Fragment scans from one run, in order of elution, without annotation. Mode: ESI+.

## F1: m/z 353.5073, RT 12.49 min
125.9904;19|137.0382;25|157.1469;17|165.1158;25|175.1109;19|224.1239;17|241.2715;20|274.1469;16|280.9594;20|290.9594;19|301.2445;33|302.0511;100|308.1636;16|308.6781;36|311.2920;23|317.0898;32|319.2968;74|319.6691;26|322.9666;31|331.6784;17|334.1164;33|334.9889;52|335.2744;54|336.3152;62|337.1152;17|337.3548;39|337.9905;34|341.7818;16

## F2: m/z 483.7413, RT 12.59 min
179.1072;3|200.2230;61|201.1749;3|228.2266;19|229.2030;6|235.0961;4|252.1381;3|255.2313;26|256.2487;36|257.1495;4|283.2206;33|284.1809;3|311.2705;100|312.2817;29|318.7409;3|406.3429;3|407.1311;17|408.2329;5|409.1452;21|410.1418;3|415.2011;3|421.1888;7|427.2447;3|436.4204;4|437.2562;9|439.2726;14|441.0931;3|448.2939;4|455.3174;3|464.1791;7|465.3078;15|466.4531;86|467.4410;42|468.0834;3|472.0902;3|480.3519;4

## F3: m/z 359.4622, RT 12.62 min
109.1348;33|187.0844;15|208.9984;8|239.1476;16|240.0272;33|240.8954;17|241.1093;24|242.0217;16|242.9641;11|247.0051;21|249.1155;10|271.0224;14|277.2560;15|312.3069;10|313.2123;100|314.1910;31|315.3038;12|317.0224;11|319.0412;9|340.0557;11|341.0399;14

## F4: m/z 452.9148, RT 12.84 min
172.1981;11|184.2204;9|239.1396;6|244.2631;6|283.0406;5|295.1001;9|309.1587;35|311.1970;13|313.3282;48|314.3563;6|325.1362;21|337.1294;15|339.1227;8|389.2133;5|410.3306;11|410.8714;11|411.1765;59|412.2736;8|413.1982;100|430.9365;7|431.2943;15|431.6919;13|432.0989;30|432.4659;19|432.8826;24|433.1605;20|433.8430;8|434.2257;11|434.8082;8|435.1896;15|436.3869;10|448.9890;10|449.9810;5|450.2689;7|450.5203;5|451.4011;6

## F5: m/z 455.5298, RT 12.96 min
184.8969;20|210.9903;36|238.1759;29|244.1439;62|272.3167;34|312.3420;36|313.2827;73|391.3381;44|391.9905;20|396.9291;49|397.8211;27|407.2248;49|411.1363;22|412.1441;42|412.7395;19|413.0508;100|413.4914;30|413.9407;39|415.1181;54|431.1738;43|432.1823;20|433.3542;53|434.0237;36|435.3884;23|435.6520;30|436.0634;34|436.6725;23|437.8654;21|438.2194;75|439.1830;37|440.4120;45|443.7419;36|448.8655;24|450.3978;29|452.3442;35|452.6768;65

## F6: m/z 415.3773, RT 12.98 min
131.0816;100|132.1298;12|137.8657;4|138.1710;5|145.1828;7|149.1131;9|151.0993;8|152.9672;5|165.1356;6|167.0261;4|167.1915;5|217.1110;5|249.2670;16|266.9249;17|267.2034;57|268.1849;8|283.2522;5|284.8654;3|303.1420;5|307.9843;4|310.2412;4|310.9381;5|312.9408;8|317.3686;4|326.2463;3|331.2180;6|341.2522;51|342.3399;7|369.3748;4|373.1139;5|395.2240;14|396.1946;10|396.3959;3|397.2902;26|398.2633;11|413.2148;4

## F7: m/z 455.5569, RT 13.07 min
184.1965;24|199.9556;34|227.1469;15|261.0360;14|272.3228;19|274.3347;17|275.0219;13|310.1302;14|341.1413;18|342.6797;19|365.1818;15|377.1387;16|380.2770;17|393.2285;44|396.1993;22|401.2625;32|409.2462;38|410.9050;22|411.3323;47|412.1395;20|413.0432;49|414.2629;72|415.0196;32|423.2595;39|424.2668;16|435.3701;22|436.2636;22|436.8119;14|437.2559;41|438.0372;29|438.2727;21|438.9838;18|439.3487;43|451.9815;24|453.4964;100|453.7155;62

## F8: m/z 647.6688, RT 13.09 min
189.2078;2|235.0635;5|273.0641;3|291.1685;7|292.1116;2|311.1783;4|329.1326;13|330.1751;5|347.1718;16|348.1996;4|367.0673;4|385.2191;27|386.1670;5|387.3007;2|403.0740;3|423.1791;3|441.2559;100|442.2464;26|442.3922;3|443.2597;2|479.2653;3|515.6112;3|535.2560;5|591.3263;38|592.3348;24|593.2794;3|593.4468;3|601.2495;2|617.1261;2|627.2776;4|628.2376;3|629.1415;3|629.4578;3|630.2062;3

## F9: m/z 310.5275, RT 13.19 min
107.1234;4|123.1271;9|125.1658;4|128.1231;4|135.1270;10|139.1430;2|142.1871;2|149.1321;15|150.1636;3|151.1808;3|163.1718;16|165.1686;4|167.0290;2|170.1375;3|177.1507;9|179.2058;4|181.1938;3|184.2101;4|191.1959;7|193.1220;3|195.1867;2|205.1947;9|209.1591;2|212.2221;6|219.2181;5|223.2686;2|226.1977;4|237.2516;3|240.2265;5|254.1684;4|275.2506;100|276.2367;18|293.2606;90|294.2417;18

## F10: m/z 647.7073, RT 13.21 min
189.2024;3|235.0122;4|236.0761;3|273.1006;3|290.9838;5|291.1570;4|329.1270;11|330.1277;3|347.1219;13|366.1770;10|368.1496;2|385.2174;36|386.2516;7|423.1550;3|441.3011;100|442.2154;20|443.2588;6|479.2390;3|535.2705;6|536.2653;2|591.3170;48|592.3123;14|593.3481;4|601.0696;2|601.4892;3|603.0806;3|603.3480;5|604.1707;2|625.4346;2|628.2372;3|629.4622;3|631.4020;2|638.1732;2

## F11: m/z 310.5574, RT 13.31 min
107.1047;4|111.1485;6|114.0872;4|121.1306;8|123.1521;7|125.1182;5|128.1156;3|135.1691;11|137.1416;6|139.1685;3|142.1687;6|149.1704;10|151.1790;3|156.1431;3|163.1583;13|165.2101;3|167.1033;3|170.1694;4|177.1257;8|179.1228;3|181.1693;3|184.1933;4|191.1635;5|193.1937;4|198.2011;5|205.2180;9|212.1738;7|219.2077;5|226.1770;5|237.2392;2|240.2265;6|254.2614;5|275.2695;100|276.2311;22|293.2443;89|294.2512;21

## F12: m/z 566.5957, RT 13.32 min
254.1251;6|377.1784;3|385.8062;10|386.2370;3|386.7796;5|387.2375;100|387.7508;54|388.2321;54|388.7088;33|389.2247;10|395.0850;3|401.1804;2|418.9601;4|489.2036;2|506.3971;2|507.1657;2|537.3918;3|539.3344;4|550.3594;2

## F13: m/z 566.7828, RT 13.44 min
267.1111;2|341.3123;70|342.2995;12|359.1892;3|360.1847;2|385.7945;7|386.3884;4|387.2649;100|387.7288;40|388.2273;56|388.7464;15|389.2390;8|415.1487;5|417.1270;2|433.1729;2|507.2146;8|509.1782;2

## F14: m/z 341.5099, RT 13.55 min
101.0958;5|103.1149;11|107.0582;3|109.1413;50|110.1467;4|111.0438;23|113.0434;4|122.8341;4|124.9765;17|127.1538;4|135.1288;21|137.1733;19|138.1218;5|139.1727;4|151.1676;15|155.0799;5|163.1206;9|165.1792;7|177.0304;4|186.0764;6|187.1917;4|197.1467;5|215.0843;4|229.1070;4|243.1915;5|248.9276;6|249.2578;10|267.1151;24|268.1631;3|276.1470;6|280.2093;5|285.2727;100|286.1882;8|304.2728;7|305.3442;8|328.9284;4

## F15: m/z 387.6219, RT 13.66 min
109.1315;3|123.1513;4|232.9697;4|240.9882;13|243.0034;5|247.0252;7|249.0718;3|254.1440;17|255.1033;10|267.2381;8|341.3119;100|342.3150;19|343.3301;4

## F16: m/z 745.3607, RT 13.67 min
341.3297;3|381.1921;3|387.1889;4|406.8031;2|463.2830;30|464.2418;10|465.2440;4|489.5333;2|564.3090;4|564.8406;4|565.1666;7|565.7975;7|566.3101;100|566.8069;12|603.4058;2|681.5208;2|698.4152;3|698.9587;2|699.3787;2|725.3882;6|726.1389;2|726.4388;5|727.4729;2|728.3124;2|740.0656;4|740.4337;6|740.7601;4|743.4394;9

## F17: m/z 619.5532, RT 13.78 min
237.0844;4|257.0388;6|263.0668;15|264.1327;7|285.0883;5|287.1155;5|299.0540;4|314.3029;3|320.2004;17|337.0474;6|340.9907;6|413.1195;4|419.1226;65|420.1110;17|421.0898;4|441.3308;5|447.1199;6|469.1474;6|485.2288;100|486.2691;21|495.0531;5|496.3658;4|519.2720;4|526.8976;8|574.4818;5|579.3693;3|587.3035;5|592.6169;4|593.1788;4|593.4022;4|600.6301;4|600.9842;5|602.3344;9|602.9034;4|603.4001;9|611.1570;4

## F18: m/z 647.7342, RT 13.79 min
189.1791;2|235.0438;8|273.0826;3|291.1005;9|311.0779;3|329.1320;15|330.1883;4|347.1225;12|385.1884;31|386.1465;8|403.2550;4|423.1693;5|441.2531;100|442.2550;28|443.3853;3|479.3004;4|480.1068;2|535.3079;5|536.3257;2|591.2952;42|591.4404;4|592.3221;21|593.3049;4|601.2264;2|603.3253;2|630.3658;3|645.3518;2

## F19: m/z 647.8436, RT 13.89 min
234.9927;5|273.1068;4|291.0801;11|292.0748;3|311.0657;2|329.0876;12|330.0618;3|347.1504;9|348.1639;5|367.1506;4|385.2075;40|386.2503;6|403.2766;3|404.2020;2|423.1274;3|441.2585;100|442.2430;32|443.1636;5|535.3132;7|591.3236;51|592.3467;18|593.3795;4|613.3618;3

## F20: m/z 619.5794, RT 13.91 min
320.2208;51|321.2600;16|322.2589;19|335.1490;13|338.3591;21|341.0551;19|363.2472;21|415.1993;13|418.6788;13|419.0970;35|437.1027;20|438.2953;12|439.2180;13|479.2702;14|539.1733;15|551.2190;22|553.2501;18|572.4290;14|573.4263;30|574.3003;29|575.4854;14|577.1471;23|577.5490;13|578.2090;13|584.6490;14|588.2322;14|593.3030;20|600.0911;20|600.3588;16|601.5037;100|602.1603;29|602.4038;23|603.1804;38|603.4271;17|612.5432;13|617.4857;20

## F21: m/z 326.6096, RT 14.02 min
127.1154;6|130.1152;8|183.2097;6|187.1924;100|188.9281;14|214.2091;6|229.0526;8|243.0842;9|267.1467;12|280.1157;9|283.3029;4|284.2599;94|285.3098;41|288.2092;12|298.1218;10|303.8970;19|306.8670;13|308.2719;18|309.3312;9|310.3662;14|319.1155;23

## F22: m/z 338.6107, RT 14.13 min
109.1494;9|123.1458;5|128.1609;4|135.1520;9|137.1435;4|139.1256;3|149.1971;12|151.1489;4|156.1851;4|163.1839;11|165.1997;3|167.1938;3|177.1703;5|179.2145;2|181.1450;2|184.2097;4|191.1973;6|198.1247;4|205.2213;6|212.1940;5|219.2057;3|226.2207;6|233.2255;4|237.1838;4|240.2570;7|247.2667;4|251.2614;2|254.1731;6|268.2917;5|282.2330;6|296.2468;2|303.3144;94|304.3248;19|321.2942;100|322.3272;26

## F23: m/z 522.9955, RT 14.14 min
180.7820;2|268.2833;3|270.2985;76|271.2371;16|283.1333;4|296.1795;2|298.3312;100|299.3379;15|307.2716;3|392.2095;2|395.2452;3|397.2402;2|472.5223;2|480.2517;9|503.4018;3

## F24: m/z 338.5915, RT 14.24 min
114.1243;3|121.1565;5|125.1449;5|128.1586;2|137.1344;4|139.1004;3|149.1861;9|153.1738;3|156.1812;2|163.1651;8|167.1179;3|177.1557;8|184.1491;2|191.1891;6|198.1841;4|205.1879;5|212.1865;5|219.1942;5|220.2425;2|221.1910;3|226.2458;5|233.2168;5|234.2417;2|240.2170;6|247.2470;6|251.2732;3|254.2753;7|268.2519;6|282.3374;5|303.3183;87|304.3235;18|321.2906;100|322.2800;18|323.3067;2

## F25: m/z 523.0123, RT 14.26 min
219.1708;5|240.1393;5|270.3124;57|271.2255;17|283.1894;24|285.1560;6|298.3545;100|299.3575;13|307.1452;6|327.2270;5|353.8060;5|394.3164;12|395.0573;8|395.2888;6|407.2824;8|419.2704;7|434.1927;10|443.4478;5|447.3600;6|459.2165;5|475.2423;9|476.1974;10|477.3103;16|479.4146;6|480.2603;20|481.9140;10|490.4209;15|491.5401;8|502.2791;12|503.1352;6|503.3728;5|504.3933;10|505.3625;9|506.6994;7|507.9648;6|521.2808;5

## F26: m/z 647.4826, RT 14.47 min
263.0762;19|273.1570;3|285.0896;3|319.2093;3|329.1742;3|379.2827;3|385.2350;4|391.2495;4|419.1904;77|420.2079;9|421.2559;2|441.2720;11|442.3076;5|463.3399;4|464.3098;4|465.2718;2|469.3250;3|477.3549;3|513.2697;100|514.2875;34|515.2257;4|521.2045;4|525.3072;3|527.3619;13|528.3770;7|560.2902;3|563.4280;3|581.3599;3|591.3740;5|592.3298;4|600.3729;4|616.3035;2|629.3282;2|643.3992;3|644.6141;4|645.3714;88

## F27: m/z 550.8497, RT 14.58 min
211.2078;4|227.0873;6|271.2299;4|298.3618;82|299.3148;22|313.3410;6|321.2043;5|326.1736;4|341.1514;4|343.0892;6|393.2104;10|425.1892;10|449.2126;46|449.8302;5|450.1940;11|451.2149;10|463.4149;6|465.1464;6|487.3989;7|493.1978;5|503.1628;9|504.1716;12|504.4201;10|505.2064;100|505.6520;4|506.2043;43|507.2550;19|531.4005;7|532.1282;4|533.0333;8|533.3521;7|534.2623;9|535.3400;39|540.3040;5|548.4235;5|549.2975;8

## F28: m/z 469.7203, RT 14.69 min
194.9908;27|205.1781;18|214.1419;21|231.2092;36|239.0062;22|240.1157;16|258.0531;52|270.1699;65|283.2257;55|294.1839;19|301.2572;19|328.2881;15|329.1793;34|344.0844;22|359.2405;17|368.3486;16|373.1257;34|383.1470;15|397.2735;16|398.3124;60|404.8484;32|405.2995;26|409.3030;16|414.2405;19|415.3033;14|421.8341;16|423.1286;46|425.2137;16|428.2758;17|435.2578;39|436.2751;41|447.7466;19|450.2292;27|451.2748;64|452.3602;100|459.8344;17

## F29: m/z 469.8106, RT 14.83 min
175.1298;12|220.1673;10|239.0740;14|240.1960;12|265.2574;10|270.2324;10|283.1239;38|284.1418;9|287.1469;10|312.3885;14|317.1125;10|326.0430;10|328.1888;15|328.6917;12|329.2064;24|335.2064;12|337.2867;14|339.1169;23|340.2057;10|341.1000;17|365.1805;11|368.3023;18|375.0219;10|381.1619;13|398.3999;28|407.2375;17|409.2992;11|411.2963;14|414.7392;12|423.3456;16|425.2792;26|435.2758;22|450.3945;20|451.3109;49|452.4214;100|453.4508;42

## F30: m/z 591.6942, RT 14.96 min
265.2067;20|274.0842;14|291.1473;22|303.2490;14|309.3830;41|335.1677;18|338.2846;37|340.2671;26|341.2867;17|350.9906;16|369.2701;17|382.2383;26|386.7406;15|393.1469;15|424.3907;16|425.1479;13|437.1519;18|443.2561;19|471.3043;13|492.2958;22|493.2040;24|504.4302;14|505.4066;17|529.3934;19|531.4579;18|533.7407;18|546.2289;17|549.6179;15|556.4025;20|572.2668;17|572.5070;30|572.8362;17|573.2927;50|573.5563;19|574.4264;100|575.3969;62

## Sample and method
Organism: Fungi
Instrument: amaZon X
Study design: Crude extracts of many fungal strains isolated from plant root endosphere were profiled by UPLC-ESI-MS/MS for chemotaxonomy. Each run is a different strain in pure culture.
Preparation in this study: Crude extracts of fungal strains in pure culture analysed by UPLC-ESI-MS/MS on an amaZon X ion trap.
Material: crude extract of pure fungal culture
Method: UPLC-ESI-MS/MS, amaZon X
Setting: root endosphere isolate
Title: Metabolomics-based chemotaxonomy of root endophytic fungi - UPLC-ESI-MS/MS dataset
